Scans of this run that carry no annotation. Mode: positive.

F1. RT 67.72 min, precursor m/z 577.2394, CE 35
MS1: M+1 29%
430.2892; 193
448.2817; 281
496.2802; 113
514.3040; 213
524.2963; 129
531.2601; 150
541.2842; 251
542.3586; 365
559.2522; 1000
560.3506; 274

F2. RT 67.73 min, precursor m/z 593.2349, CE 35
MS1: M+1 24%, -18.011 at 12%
447.2023; 142
466.3103; 117
482.3733; 144
547.2171; 95
557.2620; 133
560.4741; 1000
561.4910; 353
574.5670; 96
575.2836; 459
576.3277; 116

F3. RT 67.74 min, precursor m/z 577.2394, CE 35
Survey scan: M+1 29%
430.3254; 178
448.2509; 292
496.3237; 113
514.3272; 216
524.2778; 125
531.2927; 145
541.3434; 247
542.2967; 396
559.2984; 1000
560.2812; 507

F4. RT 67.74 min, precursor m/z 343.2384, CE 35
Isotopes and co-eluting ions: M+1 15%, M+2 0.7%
193.1384; 208
205.0821; 1000
219.1112; 128
233.1077; 706
245.2023; 121
247.2307; 90
273.2879; 90
284.2167; 416
325.3091; 873
326.2420; 497

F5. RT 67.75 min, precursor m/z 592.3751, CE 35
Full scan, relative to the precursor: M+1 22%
542.5383; 48
560.4819; 1000
574.1950; 105

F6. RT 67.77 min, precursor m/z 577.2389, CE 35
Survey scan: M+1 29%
430.3013; 218
448.2101; 324
496.3250; 119
514.3071; 200
524.4029; 137
531.3413; 122
541.3432; 240
542.2926; 349
559.2562; 1000
560.3585; 259

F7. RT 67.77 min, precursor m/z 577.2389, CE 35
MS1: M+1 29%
430.2734; 204
448.3307; 336
496.3513; 116
514.3036; 216
524.3708; 120
531.3224; 133
541.3222; 251
542.2746; 410
559.3382; 1000
560.2978; 488

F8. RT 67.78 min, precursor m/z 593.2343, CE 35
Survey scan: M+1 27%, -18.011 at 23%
447.2043; 318
482.3461; 388
547.3584; 203
557.3165; 239
560.4941; 1000
561.5295; 297
565.3627; 196
574.5401; 203
575.3164; 994
576.2848; 215

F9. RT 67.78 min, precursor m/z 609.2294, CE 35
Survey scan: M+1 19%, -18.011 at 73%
480.2010; 104
483.3378; 123
528.4838; 65
556.3543; 65
563.2621; 243
573.2376; 88
574.2412; 74
581.3342; 136
591.2076; 1000
592.2911; 98

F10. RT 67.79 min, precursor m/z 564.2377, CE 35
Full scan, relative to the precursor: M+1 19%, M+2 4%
271.1056; 266
306.1755; 172
324.0360; 173
419.3079; 145
433.1432; 126
437.2508; 101
521.3134; 1000
522.3283; 339
547.2112; 144
548.2982; 495

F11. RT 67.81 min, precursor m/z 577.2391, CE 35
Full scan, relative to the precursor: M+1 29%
430.3158; 202
448.2623; 321
496.3791; 104
514.3592; 201
524.3588; 141
531.3133; 154
541.3083; 239
542.3148; 375
559.3221; 1000
560.3195; 525

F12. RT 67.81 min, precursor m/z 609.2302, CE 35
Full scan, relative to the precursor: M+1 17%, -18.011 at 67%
421.1893; 58
480.2870; 55
483.3144; 66
528.3522; 66
563.3505; 248
573.2737; 65
574.2267; 65
581.3852; 139
591.2319; 1000
592.1762; 97

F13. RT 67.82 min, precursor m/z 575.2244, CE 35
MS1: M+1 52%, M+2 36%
429.3780; 90
446.2975; 71
457.2725; 84
464.3181; 180
512.3610; 68
529.1923; 100
539.2657; 192
547.2962; 981
557.2269; 1000
558.2521; 94

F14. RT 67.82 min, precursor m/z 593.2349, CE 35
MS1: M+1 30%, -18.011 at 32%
447.2630; 459
448.2527; 351
482.2529; 457
483.3266; 234
530.3130; 220
547.2536; 208
558.2812; 348
561.4879; 368
575.2654; 996
576.2721; 1000

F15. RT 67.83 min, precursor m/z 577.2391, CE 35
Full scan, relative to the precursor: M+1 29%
431.2990; 175
449.3099; 251
514.5170; 103
515.3689; 208
525.2995; 123
532.2557; 128
542.2889; 259
543.3013; 379
560.3024; 1000
561.3355; 493

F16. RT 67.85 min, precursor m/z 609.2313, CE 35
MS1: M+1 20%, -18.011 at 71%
461.3250; 51
480.2958; 71
528.3472; 63
556.3187; 75
563.2683; 181
564.2503; 58
573.3013; 73
581.3856; 125
591.2000; 1000
592.3035; 101

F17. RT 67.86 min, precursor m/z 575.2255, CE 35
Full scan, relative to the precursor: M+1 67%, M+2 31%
429.3283; 63
432.3505; 58
457.2865; 81
464.2517; 191
519.4456; 80
529.3212; 124
539.2563; 222
547.3196; 1000
557.2579; 865
558.3372; 77

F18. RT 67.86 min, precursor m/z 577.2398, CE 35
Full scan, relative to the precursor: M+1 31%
431.2870; 169
449.2855; 277
497.2907; 110
515.3009; 202
525.3033; 120
532.2795; 134
542.2672; 248
543.2591; 399
560.2789; 1000
561.3160; 513

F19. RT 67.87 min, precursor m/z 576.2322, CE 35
401.3439; 352
429.2257; 150
431.3298; 144
464.3338; 145
529.2285; 166
539.2469; 216
547.2725; 1000
548.3530; 227
557.2957; 870
558.2556; 519

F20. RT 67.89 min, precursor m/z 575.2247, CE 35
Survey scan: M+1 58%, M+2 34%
403.2241; 71
429.3404; 76
432.3613; 124
457.2924; 95
464.3480; 208
519.3569; 117
529.2333; 128
539.3365; 186
547.2963; 1000
557.2760; 928

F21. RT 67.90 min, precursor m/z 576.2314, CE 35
401.3963; 313
431.0988; 202
432.2710; 157
464.2302; 157
477.2804; 144
539.3024; 242
547.2672; 1000
548.4296; 242
557.2557; 902
558.2689; 539

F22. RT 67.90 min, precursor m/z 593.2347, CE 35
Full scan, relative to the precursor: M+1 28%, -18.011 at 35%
446.3288; 215
447.2307; 379
448.2241; 315
482.2654; 485
530.3133; 202
557.2368; 219
558.2802; 319
565.2951; 209
575.3033; 1000
576.2900; 766

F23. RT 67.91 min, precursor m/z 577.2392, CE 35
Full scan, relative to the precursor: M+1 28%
431.2770; 158
449.2866; 253
497.2950; 109
515.2715; 188
525.3234; 119
532.2456; 143
542.2861; 226
543.2788; 344
560.2985; 1000
561.3110; 490

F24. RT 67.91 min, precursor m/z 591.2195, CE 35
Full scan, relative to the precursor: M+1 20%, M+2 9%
292.1329; 174
375.1629; 122
403.1803; 378
421.2332; 240
445.2526; 696
528.2921; 131
545.3121; 250
547.3801; 327
556.2932; 143
573.2197; 1000

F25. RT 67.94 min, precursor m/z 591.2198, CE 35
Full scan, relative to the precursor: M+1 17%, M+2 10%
292.1224; 119
375.1382; 106
403.1308; 444
421.1596; 259
445.2823; 675
545.3772; 198
547.3957; 242
556.4041; 142
573.2386; 1000
574.3444; 161

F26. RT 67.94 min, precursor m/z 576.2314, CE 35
401.2928; 364
405.1597; 129
431.3113; 151
432.2717; 272
464.2128; 146
539.2828; 184
547.2418; 1000
548.3315; 240
557.2523; 951
558.2753; 558

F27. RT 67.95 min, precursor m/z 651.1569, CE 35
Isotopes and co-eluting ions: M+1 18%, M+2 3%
271.1285; 1000
519.2017; 634

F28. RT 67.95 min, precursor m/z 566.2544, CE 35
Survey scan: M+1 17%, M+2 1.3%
271.1696; 613
272.1913; 334
306.0960; 407
324.1569; 396
433.1293; 280
437.3038; 240
491.3657; 324
521.3375; 311
547.5521; 444
548.3674; 1000

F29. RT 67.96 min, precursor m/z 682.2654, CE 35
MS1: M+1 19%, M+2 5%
301.0738; 778
302.1121; 503
390.1646; 508
534.3496; 1000
574.2885; 264
603.0162; 393
607.1252; 612
659.2305; 293
663.5920; 680
664.5302; 336

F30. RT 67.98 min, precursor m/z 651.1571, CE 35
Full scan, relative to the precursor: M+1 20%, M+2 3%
271.0734; 1000
433.1215; 85
475.1878; 44
519.1375; 628
565.2166; 51

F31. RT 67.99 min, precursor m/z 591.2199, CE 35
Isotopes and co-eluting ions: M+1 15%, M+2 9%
292.2231; 168
403.1904; 250
421.1326; 217
445.2527; 608
528.2260; 125
545.4197; 247
547.3837; 347
556.4067; 137
573.2143; 1000
574.4575; 130

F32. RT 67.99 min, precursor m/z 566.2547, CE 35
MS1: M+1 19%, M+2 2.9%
271.0898; 620
272.0811; 326
306.0392; 375
324.0979; 410
401.2866; 227
419.3233; 244
433.1232; 259
437.3665; 210
548.2618; 1000
556.8369; 209

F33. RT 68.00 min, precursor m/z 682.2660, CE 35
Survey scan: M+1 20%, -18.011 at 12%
301.2920; 318
370.2728; 198
390.3450; 348
534.4410; 1000
535.4573; 257
574.4659; 173
588.9908; 144
608.1171; 150
663.6990; 736
665.5269; 216

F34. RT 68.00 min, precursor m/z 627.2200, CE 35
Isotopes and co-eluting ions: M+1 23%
443.2844; 503
461.2075; 350
488.8474; 232
536.3502; 198
564.3408; 176
567.2570; 130
581.3074; 775
592.2870; 195
593.3954; 1000
609.2846; 548

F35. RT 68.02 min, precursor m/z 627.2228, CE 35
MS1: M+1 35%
443.2209; 1000
461.0524; 853
488.2794; 265
488.8918; 487
536.3775; 243
581.4050; 970
592.3165; 264
593.4344; 953
608.3531; 340
609.3614; 572

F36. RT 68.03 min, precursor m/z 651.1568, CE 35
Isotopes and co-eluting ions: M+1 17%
271.0732; 1000
433.1050; 51
519.1272; 695
565.0888; 51

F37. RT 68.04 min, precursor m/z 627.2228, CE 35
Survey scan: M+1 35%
444.3734; 953
462.1028; 551
489.8231; 533
564.3068; 716
581.4412; 1000
582.2264; 581
593.3820; 472
594.3204; 736
609.3801; 959
610.4324; 604

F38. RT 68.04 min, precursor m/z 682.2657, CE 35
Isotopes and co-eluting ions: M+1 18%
272.0411; 92
301.7526; 190
534.3308; 1000
535.3867; 208
558.3869; 79
607.0899; 322
608.2123; 190
663.3456; 273
664.1696; 565
672.6200; 170

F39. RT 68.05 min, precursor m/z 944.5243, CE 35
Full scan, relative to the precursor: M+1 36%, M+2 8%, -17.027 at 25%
636.5132; 766
712.5069; 532
742.3162; 768
748.9139; 765
762.4491; 474
804.4113; 667
881.3797; 764
898.2306; 473
908.1552; 1000
926.4119; 999

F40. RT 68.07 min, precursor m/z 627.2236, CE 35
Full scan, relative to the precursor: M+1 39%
443.2416; 1000
460.4742; 200
461.1716; 589
488.2608; 337
488.9427; 403
536.4144; 73
581.1970; 234
593.3099; 308
608.3397; 65
609.3657; 214

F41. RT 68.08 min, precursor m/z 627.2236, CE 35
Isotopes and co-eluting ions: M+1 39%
443.2769; 490
444.3437; 1000
460.9388; 438
462.1784; 781
489.3274; 441
489.9279; 405
581.3579; 461
593.0486; 544
594.3624; 380
610.4302; 403

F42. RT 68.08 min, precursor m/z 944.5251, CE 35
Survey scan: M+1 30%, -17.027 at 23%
586.7877; 347
681.5714; 806
693.3943; 383
814.9313; 1000
872.5253; 518
877.8274; 523
880.6874; 381
898.5440; 541
901.3616; 484
924.4410; 415

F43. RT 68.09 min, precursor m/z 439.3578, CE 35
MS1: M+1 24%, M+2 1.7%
191.1602; 1000
201.1267; 60
203.1825; 237
217.1967; 118
231.0865; 56
249.2146; 165
265.1431; 64
393.4413; 182
421.1477; 741
429.9732; 83

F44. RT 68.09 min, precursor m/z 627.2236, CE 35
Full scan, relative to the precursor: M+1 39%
444.2956; 289
445.2987; 458
463.0580; 298
490.7188; 279
564.9536; 110
567.1783; 106
582.9632; 122
610.3201; 137
611.1032; 1000
612.2963; 181

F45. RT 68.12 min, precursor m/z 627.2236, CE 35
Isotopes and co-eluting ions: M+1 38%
443.3863; 327
444.2757; 1000
462.2719; 599
489.6946; 449
537.2957; 309
564.3413; 444
581.5736; 566
593.2928; 297
609.3376; 351
610.3267; 918

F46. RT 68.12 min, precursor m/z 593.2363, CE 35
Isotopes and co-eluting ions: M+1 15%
423.2301; 130
447.1498; 277
482.3160; 231
530.3661; 220
547.2540; 138
557.3735; 189
558.3460; 138
574.5845; 127
575.3093; 1000
576.3461; 193

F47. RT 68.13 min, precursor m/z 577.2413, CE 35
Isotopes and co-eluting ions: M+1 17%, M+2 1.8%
430.2763; 206
448.2608; 375
496.4011; 138
514.2959; 207
531.1990; 250
541.2559; 300
542.3486; 389
558.4478; 224
559.3209; 1000
560.2946; 344

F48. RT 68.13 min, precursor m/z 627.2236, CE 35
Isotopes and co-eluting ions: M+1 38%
444.4123; 628
445.4412; 534
462.0363; 288
463.2905; 447
489.0557; 234
489.9977; 448
569.6246; 280
610.2083; 267
611.2806; 1000
619.5114; 447

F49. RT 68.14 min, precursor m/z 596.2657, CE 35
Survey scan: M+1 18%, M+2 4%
229.0849; 170
313.1368; 96
454.3810; 86
467.1746; 43
521.3298; 81
546.4011; 44
564.2667; 1000
577.7853; 58
578.4405; 132

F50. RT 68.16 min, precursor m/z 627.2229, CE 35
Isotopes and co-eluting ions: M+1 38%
443.3202; 364
444.3940; 1000
445.3378; 745
463.0988; 452
490.8300; 349
582.7794; 397
594.0939; 536
611.5595; 414
613.2885; 266
619.8208; 365

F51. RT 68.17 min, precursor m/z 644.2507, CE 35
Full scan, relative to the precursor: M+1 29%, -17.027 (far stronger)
364.1200; 166
366.2927; 157
395.3231; 217
416.4358; 250
485.7972; 156
508.1975; 206
548.8147; 168
594.2709; 482
625.5032; 757
626.5069; 1000

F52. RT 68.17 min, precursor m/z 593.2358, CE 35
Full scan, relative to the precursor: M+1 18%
446.2556; 135
447.2197; 245
482.3266; 232
530.2938; 149
547.3179; 153
557.1478; 167
558.3115; 167
560.4639; 198
575.2167; 1000
576.3208; 149

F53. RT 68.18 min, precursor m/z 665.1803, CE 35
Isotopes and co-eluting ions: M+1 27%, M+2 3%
390.2074; 413
394.9606; 300
454.6596; 312
535.2761; 568
545.2941; 331
588.9236; 376
618.1404; 263
632.3087; 267
646.7399; 1000
647.5292; 307

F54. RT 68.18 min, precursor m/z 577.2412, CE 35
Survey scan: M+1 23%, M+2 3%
209.0676; 191
359.2223; 736
448.3161; 796
514.3608; 171
531.3904; 181
541.1923; 182
542.3600; 340
558.3478; 146
559.3411; 1000
560.3434; 440

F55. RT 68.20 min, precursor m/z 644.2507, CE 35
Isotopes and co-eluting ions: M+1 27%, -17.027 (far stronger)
453.5564; 537
488.8231; 328
503.0771; 349
562.4978; 479
563.4985; 473
570.5225; 755
579.9976; 760
611.2746; 409
622.4186; 611
626.3995; 1000

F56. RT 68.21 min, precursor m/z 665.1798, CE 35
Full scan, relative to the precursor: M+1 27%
349.0479; 212
363.7905; 257
558.1918; 193
568.1616; 203
609.4460; 241
626.8845; 251
627.5599; 227
646.3143; 1000
647.2468; 653
656.6522; 403

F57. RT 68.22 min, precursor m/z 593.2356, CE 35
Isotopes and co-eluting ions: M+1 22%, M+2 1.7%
446.3784; 153
447.3379; 248
482.2513; 257
547.3240; 132
557.2224; 171
558.2579; 184
560.5023; 760
561.4634; 227
575.2391; 1000
576.2530; 198

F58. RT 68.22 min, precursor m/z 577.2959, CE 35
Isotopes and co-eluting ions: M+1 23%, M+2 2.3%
209.0945; 197
217.1281; 118
358.6927; 140
359.3226; 902
430.3955; 135
448.2430; 1000
541.1755; 98
558.5479; 111
559.3091; 473
560.4396; 232

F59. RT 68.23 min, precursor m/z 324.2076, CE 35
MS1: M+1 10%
222.1217; 43
268.1107; 1000

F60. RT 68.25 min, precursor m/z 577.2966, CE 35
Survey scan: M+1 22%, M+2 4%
209.0764; 223
217.1035; 134
249.1476; 89
256.1623; 149
359.2662; 1000
448.1866; 915
541.2249; 92
542.3866; 136
559.2830; 452
560.3694; 190

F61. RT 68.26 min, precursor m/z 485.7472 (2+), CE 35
342.6282; 62
421.4705; 41
443.0748; 46
448.6299; 72
453.3102; 48
457.4435; 104
467.2237; 106
476.8217; 1000

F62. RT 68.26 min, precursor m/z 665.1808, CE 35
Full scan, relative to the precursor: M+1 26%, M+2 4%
350.0939; 197
503.5650; 167
518.4827; 185
590.6639; 488
605.4850; 412
620.3329; 259
629.5980; 671
630.3926; 166
646.4623; 1000
647.6633; 419

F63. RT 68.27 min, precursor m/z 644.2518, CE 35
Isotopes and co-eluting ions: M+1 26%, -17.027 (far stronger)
478.2731; 179
515.3648; 235
552.1223; 418
564.5778; 203
570.4711; 168
588.5050; 333
625.9080; 286
626.6429; 239
627.4985; 253
634.9433; 1000

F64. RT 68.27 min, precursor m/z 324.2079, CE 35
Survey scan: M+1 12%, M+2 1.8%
222.1609; 46
268.1532; 1000

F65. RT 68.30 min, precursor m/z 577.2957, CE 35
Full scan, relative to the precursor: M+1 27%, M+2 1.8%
207.0350; 83
209.1264; 184
217.0754; 140
249.0927; 95
256.0721; 113
296.1864; 73
359.1837; 1000
448.2411; 871
559.3702; 329
560.4262; 175

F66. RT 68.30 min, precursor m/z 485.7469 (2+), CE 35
380.5338; 41
403.4853; 124
445.5214; 45
467.3880; 151
468.4849; 76
469.4034; 60
476.7663; 1000
823.4561; 121

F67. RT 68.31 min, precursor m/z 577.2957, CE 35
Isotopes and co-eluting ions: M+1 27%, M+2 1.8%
209.0869; 185
217.0322; 156
249.0891; 71
256.1159; 109
359.2213; 1000
360.3130; 189
448.2711; 990
449.2540; 223
559.2736; 265
560.2535; 226

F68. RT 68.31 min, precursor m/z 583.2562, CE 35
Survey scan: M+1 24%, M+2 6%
269.1789; 47
297.1536; 1000
299.2263; 87
509.0695; 56
564.4409; 85
565.3712; 214
566.4200; 61

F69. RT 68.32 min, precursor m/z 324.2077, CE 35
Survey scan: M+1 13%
268.1265; 1000

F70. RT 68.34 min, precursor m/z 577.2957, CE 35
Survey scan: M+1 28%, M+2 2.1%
209.0091; 187
217.1431; 162
256.0592; 93
359.2163; 938
360.2922; 193
448.2277; 1000
449.2539; 195
542.3552; 81
559.2861; 238
560.2990; 251

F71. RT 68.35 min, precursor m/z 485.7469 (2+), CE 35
299.1920; 50
378.0394; 44
403.6096; 45
453.4256; 74
467.3885; 268
476.8474; 1000
477.8503; 65
823.5446; 169
841.3853; 81

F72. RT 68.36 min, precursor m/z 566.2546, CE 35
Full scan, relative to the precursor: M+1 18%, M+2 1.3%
271.1546; 478
272.1272; 198
306.1504; 309
324.1512; 209
419.2109; 196
433.1804; 252
434.1235; 157
490.1838; 159
547.4707; 330
548.3142; 1000

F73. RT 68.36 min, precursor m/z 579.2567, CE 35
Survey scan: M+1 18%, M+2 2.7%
359.2811; 314
360.2548; 676
385.2446; 359
411.2078; 180
433.3836; 503
449.2950; 769
450.3831; 306
560.2659; 281
561.4834; 481
562.4274; 1000

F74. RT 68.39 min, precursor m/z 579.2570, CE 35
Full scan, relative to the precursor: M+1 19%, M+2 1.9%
300.1373; 260
360.2255; 441
385.1945; 325
432.8009; 207
433.4166; 393
448.3569; 215
449.2745; 532
450.2826; 203
561.3220; 325
562.2777; 1000

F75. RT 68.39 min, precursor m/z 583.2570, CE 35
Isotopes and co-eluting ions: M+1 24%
269.1846; 51
297.1299; 1000
299.1948; 124
564.2187; 58
565.3298; 259
566.3923; 58

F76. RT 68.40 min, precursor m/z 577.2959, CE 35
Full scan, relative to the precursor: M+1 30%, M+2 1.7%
209.1069; 213
217.0431; 163
249.1392; 79
256.0713; 117
359.2019; 851
360.2061; 214
448.2584; 1000
449.3707; 174
559.3207; 197
560.4156; 184

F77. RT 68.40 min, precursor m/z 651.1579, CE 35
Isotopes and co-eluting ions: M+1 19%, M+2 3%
271.0649; 1000
433.1144; 54
519.1681; 688
565.1705; 66
632.4501; 90

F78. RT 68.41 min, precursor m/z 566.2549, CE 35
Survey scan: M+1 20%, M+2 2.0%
271.0475; 513
306.0908; 292
324.1846; 206
419.3730; 225
433.1187; 220
490.2414; 220
521.3843; 187
547.4145; 406
548.4131; 1000
556.8747; 220

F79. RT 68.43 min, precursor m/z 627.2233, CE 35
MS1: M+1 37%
443.2600; 1000
460.4622; 214
461.1679; 584
479.3563; 122
488.0689; 99
488.8475; 534
581.4130; 209
593.3827; 311
608.4754; 93
609.3758; 208

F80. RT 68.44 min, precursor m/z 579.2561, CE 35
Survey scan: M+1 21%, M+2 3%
300.1038; 309
360.2751; 354
368.2548; 168
385.2624; 305
411.2134; 227
433.3337; 623
449.2998; 378
450.3183; 216
561.5540; 508
562.4014; 1000

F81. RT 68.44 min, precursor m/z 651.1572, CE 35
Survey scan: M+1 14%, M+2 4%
271.1180; 1000
433.2007; 61
519.1927; 709
565.1903; 60
632.3771; 98
633.3607; 52

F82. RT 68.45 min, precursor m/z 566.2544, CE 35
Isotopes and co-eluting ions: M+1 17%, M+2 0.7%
271.1049; 473
272.0515; 194
306.0035; 232
419.2907; 311
433.0815; 292
490.3162; 201
521.3780; 233
547.3555; 495
548.3214; 1000
557.0409; 243

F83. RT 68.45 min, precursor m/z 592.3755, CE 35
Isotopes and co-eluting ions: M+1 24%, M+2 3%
177.0188; 59
248.2593; 51
345.4006; 100
367.4006; 67
384.4246; 82
542.4367; 50
560.4527; 1000
561.4461; 62
574.2932; 140

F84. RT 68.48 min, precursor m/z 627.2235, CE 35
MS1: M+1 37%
443.3300; 1000
460.2280; 127
461.0851; 841
479.2922; 121
488.7462; 745
581.2889; 220
593.4027; 183
598.7706; 115
608.4068; 128
609.3164; 232

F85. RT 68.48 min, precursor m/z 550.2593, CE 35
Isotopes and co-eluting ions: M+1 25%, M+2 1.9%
274.0630; 454
277.1915; 1000
308.1340; 60
403.2768; 648
421.1029; 299
475.3594; 145
532.3448; 76

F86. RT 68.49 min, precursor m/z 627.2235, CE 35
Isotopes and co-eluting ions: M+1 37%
443.2834; 1000
444.2921; 347
462.1145; 601
536.2115; 299
559.5202; 204
563.9206; 543
579.1788; 239
581.1805; 220
609.3584; 337
610.2444; 492

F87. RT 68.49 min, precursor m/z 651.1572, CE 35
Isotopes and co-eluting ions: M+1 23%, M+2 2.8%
271.0998; 1000
433.2291; 63
475.2151; 40
503.3757; 78
519.1421; 739
565.1144; 56
632.3469; 224

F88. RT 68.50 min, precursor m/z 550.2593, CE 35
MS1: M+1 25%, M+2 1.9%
199.0638; 56
274.0876; 594
277.1686; 1000
278.2846; 75
308.1612; 71
403.2402; 580
404.2978; 103
421.0421; 325
475.3055; 107
532.3344; 77

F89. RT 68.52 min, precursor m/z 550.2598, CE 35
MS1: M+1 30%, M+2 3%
199.1245; 45
274.1243; 394
277.1727; 1000
308.1518; 54
403.2885; 502
421.1240; 227
475.2600; 129
532.3884; 54

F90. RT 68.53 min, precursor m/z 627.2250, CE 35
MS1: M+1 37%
443.2943; 1000
455.7121; 108
460.5052; 281
461.1557; 701
488.7039; 727
593.5328; 306
605.1795; 151
608.4619; 381
609.3697; 210
618.0716; 111

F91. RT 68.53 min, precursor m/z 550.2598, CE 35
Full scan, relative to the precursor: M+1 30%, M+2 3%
199.0904; 48
274.1133; 558
277.1942; 1000
308.1352; 58
403.2808; 520
421.0880; 316
475.3128; 140
532.2486; 57

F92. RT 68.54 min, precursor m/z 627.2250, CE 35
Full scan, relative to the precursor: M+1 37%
444.3203; 1000
462.0474; 327
489.3442; 911
536.6313; 450
584.5287; 302
592.8847; 255
596.3405; 234
609.6364; 373
610.5594; 830
619.4515; 740

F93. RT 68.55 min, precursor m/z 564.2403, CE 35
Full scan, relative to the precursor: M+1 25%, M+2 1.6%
386.3246; 69
416.4028; 45
417.2820; 643
435.3656; 103
461.3816; 82
488.1390; 70
489.2305; 524
520.3785; 292
528.4144; 49
546.3088; 1000

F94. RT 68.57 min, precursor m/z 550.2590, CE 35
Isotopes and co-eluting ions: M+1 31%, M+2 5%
199.1254; 43
274.1086; 413
277.2001; 1000
308.1570; 45
403.3001; 472
421.0492; 216
475.3305; 125
532.2838; 44

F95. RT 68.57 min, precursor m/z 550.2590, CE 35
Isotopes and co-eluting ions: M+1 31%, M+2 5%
199.1102; 49
274.1456; 512
277.1636; 1000
308.1262; 49
403.2860; 496
421.1751; 259
475.2688; 116
532.2877; 46

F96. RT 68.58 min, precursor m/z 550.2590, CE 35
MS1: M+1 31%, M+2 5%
274.0870; 650
275.1139; 440
277.2462; 770
278.1619; 1000
279.2511; 497
403.3865; 239
404.2770; 623
405.3350; 354
422.0867; 407
423.0721; 179

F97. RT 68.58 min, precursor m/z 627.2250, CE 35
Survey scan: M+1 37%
444.2997; 1000
462.0831; 391
489.9515; 417
494.3695; 387
499.2426; 592
562.1349; 454
596.3109; 711
606.4780; 396
609.8898; 538
610.5087; 778

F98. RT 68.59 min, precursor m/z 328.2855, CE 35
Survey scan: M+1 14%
309.2756; 383
310.2852; 1000

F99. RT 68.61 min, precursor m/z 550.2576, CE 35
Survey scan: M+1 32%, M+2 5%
274.0585; 664
275.0941; 280
277.2026; 610
278.1850; 717
279.2464; 1000
404.3506; 369
405.2764; 710
422.2088; 216
423.1592; 376
477.3248; 191

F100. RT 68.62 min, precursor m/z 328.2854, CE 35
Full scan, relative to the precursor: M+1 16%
309.2542; 260
310.2974; 1000

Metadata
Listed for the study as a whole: Petroselinum crispum, blank sample
Acquired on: LTQ-FT (Thermo Fisher Scientific)
Sample: cultivar: Paramount; treatment: cultivation shelf grown; tissue: root
Title: LC-MS analysis of parsley
